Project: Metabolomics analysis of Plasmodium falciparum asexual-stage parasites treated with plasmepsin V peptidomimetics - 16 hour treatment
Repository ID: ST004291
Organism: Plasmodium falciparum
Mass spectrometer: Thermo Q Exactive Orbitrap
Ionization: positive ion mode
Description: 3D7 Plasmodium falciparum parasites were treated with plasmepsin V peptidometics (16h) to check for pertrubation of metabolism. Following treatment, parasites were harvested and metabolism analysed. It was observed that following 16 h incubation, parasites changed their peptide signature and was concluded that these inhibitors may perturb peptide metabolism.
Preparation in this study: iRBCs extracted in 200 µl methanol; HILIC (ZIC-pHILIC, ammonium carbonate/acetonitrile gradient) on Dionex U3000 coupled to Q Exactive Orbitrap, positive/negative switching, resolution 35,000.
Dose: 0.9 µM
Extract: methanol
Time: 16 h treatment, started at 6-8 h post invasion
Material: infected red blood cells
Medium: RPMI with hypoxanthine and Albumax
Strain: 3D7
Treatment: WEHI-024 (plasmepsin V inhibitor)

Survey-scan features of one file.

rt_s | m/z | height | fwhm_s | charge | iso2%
961 | 174.896 | 1.2e6 | 16 | - | -
965 | 122.081 | 4.3e5 | 22 | - | -
967 | 399.144 | 4.1e5 | 20 | 1 | -
1017 | 219.026 | 3.3e6 | 16 | 1 | 7
1018 | 198.097 | 1.2e6 | 13 | - | -
1040 | 340.081 | 4.1e5 | 13 | 1 | -
1042 | 307.083 | 1.3e6 | 13 | 2 | -
1042 | 242.642 | 1.2e6 | 19 | 2 | -
1042 | 346.046 | 3.4e5 | 15 | - | -
1043 | 651.114 | 9.9e5 | 13 | 1 | 20
1044 | 613.158 | 2.1e6 | 14 | 1 | 14
1113 | 356.075 | 1.8e6 | 15 | 1 | 4
1113 | 378.057 | 3.7e5 | 15 | - | -
1115 | 308.091 | 1.6e6 | 34 | 1 | 5
1130 | 206.152 | 1.0e6 | 26 | 2 | -
1183 | 131.118 | 2.4e6 | 27 | - | -
1231 | 369.249 | 6.3e5 | 17 | 1 | 3
1237 | 357.249 | 2.6e6 | 16 | 1 | 3
1237 | 179.128 | 1.3e6 | 15 | 2 | -
1240 | 104.107 | 2.6e6 | 23 | 1 | -
1279 | 189.160 | 2.5e6 | 13 | 1 | 1
1292 | 246.181 | 2.1e6 | 11 | 1 | 2
1292 | 252.163 | 4.8e5 | 10 | 2 | -
1321 | 133.097 | 3.8e6 | 15 | 1 | 1
1321 | 116.070 | 1.2e6 | 16 | 1 | -
1322 | 115.086 | 4.2e5 | 16 | - | -
1325 | 257.932 | 3.7e5 | 12 | - | -
1359 | 147.113 | 2.0e6 | 16 | 1 | 1
1359 | 130.086 | 3.5e5 | 14 | 1 | -
1446 | 175.119 | 7.3e6 | 26 | 1 | -
1660 | 214.090 | 3.5e5 | 20 | - | -
1660 | 149.023 | 9.8e5 | 26 | - | -
1664 | 199.169 | 5.7e5 | 28 | - | -
1664 | 349.264 | 4.6e5 | 27 | 2 | -
1664 | 304.248 | 4.3e5 | 28 | - | -
1664 | 249.184 | 4.1e5 | 34 | - | -
1666 | 192.138 | 2.2e6 | 30 | - | -
1666 | 279.158 | 1.8e6 | 29 | 1 | -
1666 | 234.077 | 5.1e5 | 18 | - | -
1666 | 217.180 | 4.1e5 | 23 | - | -
1666 | 194.117 | 3.5e5 | 27 | - | -
1667 | 158.154 | 5.8e5 | 30 | - | -
1667 | 462.349 | 5.3e5 | 26 | 2 | -
1667 | 223.096 | 3.4e5 | 30 | - | -
1667 | 163.133 | 3.2e5 | 22 | - | -
1668 | 329.005 | 8.0e5 | 20 | - | -
1669 | 193.142 | 3.2e5 | 17 | - | -
1670 | 327.008 | 8.2e5 | 28 | - | -
1670 | 453.236 | 6.8e5 | 7 | - | -
1670 | 340.342 | 5.1e5 | 5 | - | -
1670 | 453.468 | 4.7e5 | 7 | - | -
1670 | 227.220 | 3.3e5 | 6 | - | -
1670 | 343.305 | 3.2e5 | 11 | - | -
1671 | 393.311 | 8.1e5 | 25 | - | -
1671 | 453.258 | 3.6e5 | 10 | - | -
1672 | 217.107 | 4.3e6 | 39 | 1 | -
1672 | 276.195 | 8.8e5 | 33 | 1 | -
1672 | 497.336 | 7.1e5 | 18 | 1 | -
1672 | 230.247 | 5.4e5 | 29 | - | -
1672 | 231.185 | 5.3e5 | 27 | - | -
1672 | 227.199 | 4.8e5 | 19 | - | -
1674 | 234.133 | 3.0e6 | 35 | 1 | -
1674 | 276.728 | 2.2e6 | 47 | - | -
1674 | 114.091 | 6.1e5 | 26 | - | -
1676 | 435.330 | 3.3e5 | 7 | - | -
1677 | 498.401 | 7.7e5 | 36 | - | -
1677 | 229.181 | 6.2e5 | 40 | - | -
1677 | 239.089 | 3.4e5 | 17 | - | -
1678 | 209.164 | 7.5e5 | 29 | - | -
1678 | 249.157 | 7.0e5 | 32 | - | -
1678 | 100.112 | 4.9e5 | 37 | - | -
1680 | 404.233 | 4.1e5 | 15 | - | -
1681 | 453.276 | 1.1e6 | 38 | - | -
1681 | 340.191 | 7.6e5 | 3 | - | -
1681 | 249.205 | 7.3e5 | 31 | - | -
1681 | 499.403 | 3.3e5 | 14 | - | -
1682 | 227.175 | 5.7e7 | 42 | 1 | -
1682 | 453.429 | 5.5e5 | 33 | - | -
1682 | 272.233 | 5.1e5 | 37 | - | -
1683 | 362.240 | 1.3e6 | 27 | - | -
1684 | 453.343 | 1.5e8 | 39 | - | -
1684 | 475.325 | 9.4e6 | 34 | 1 | -
1684 | 342.264 | 7.1e5 | 5 | - | -
1685 | 331.754 | 6.9e5 | 17 | - | -
1685 | 340.691 | 3.4e5 | 14 | - | -
1686 | 452.358 | 3.4e5 | 16 | - | -
1687 | 453.844 | 3.9e6 | 31 | 1 | -
1687 | 477.330 | 5.1e5 | 24 | - | -
1688 | 351.250 | 1.2e7 | 33 | - | -
1688 | 455.349 | 6.5e6 | 39 | - | -
1688 | 277.229 | 8.0e5 | 34 | - | -
1688 | 343.305 | 7.1e5 | 11 | - | -
1689 | 470.369 | 3.3e7 | 36 | 1 | -
1689 | 696.536 | 9.9e6 | 28 | - | -
1689 | 464.333 | 8.4e5 | 25 | 2 | -
1689 | 340.187 | 8.2e5 | 6 | - | -
1689 | 340.293 | 7.6e5 | 28 | - | -
1689 | 340.315 | 6.3e5 | 36 | - | -
1689 | 362.788 | 5.4e5 | 9 | - | -
1689 | 453.472 | 3.7e5 | 9 | - | -
1690 | 340.215 | 1.2e6 | 38 | - | -
1690 | 268.104 | 6.8e5 | 43 | - | -
1691 | 456.351 | 9.4e5 | 37 | - | -
1692 | 340.259 | 1.7e8 | 38 | 2 | -
1692 | 679.509 | 6.4e7 | 29 | 1 | 9
1692 | 697.539 | 3.9e6 | 28 | 1 | -
1692 | 472.376 | 1.6e6 | 33 | - | -
1693 | 454.346 | 4.2e7 | 39 | - | -
1693 | 701.492 | 1.2e7 | 25 | 1 | 10
1693 | 331.253 | 1.4e6 | 35 | - | -
1693 | 453.409 | 1.1e6 | 36 | - | -
1693 | 227.677 | 7.6e5 | 23 | - | -
1693 | 227.199 | 4.8e5 | 15 | - | -
1693 | 85.064 | 4.3e5 | 37 | - | -
1694 | 351.751 | 6.3e6 | 29 | 2 | -
1694 | 724.568 | 5.1e5 | 16 | - | -
1695 | 113.334 | 4.9e5 | 37 | - | -
1695 | 566.427 | 3.6e5 | 16 | - | -
1696 | 362.742 | 4.5e5 | 9 | - | -
1699 | 340.203 | 5.9e5 | 35 | - | -
1699 | 453.395 | 5.7e5 | 7 | - | -
1699 | 340.828 | 5.0e5 | 7 | - | -
1699 | 227.212 | 3.9e5 | 8 | - | -
1700 | 340.804 | 3.4e5 | 8 | - | -
1708 | 231.124 | 4.8e5 | 21 | 1 | -
1710 | 215.129 | 6.2e5 | 23 | 1 | -
1715 | 122.060 | 3.4e5 | 16 | 1 | -
1775 | 151.032 | 1.7e6 | 24 | 1 | 4
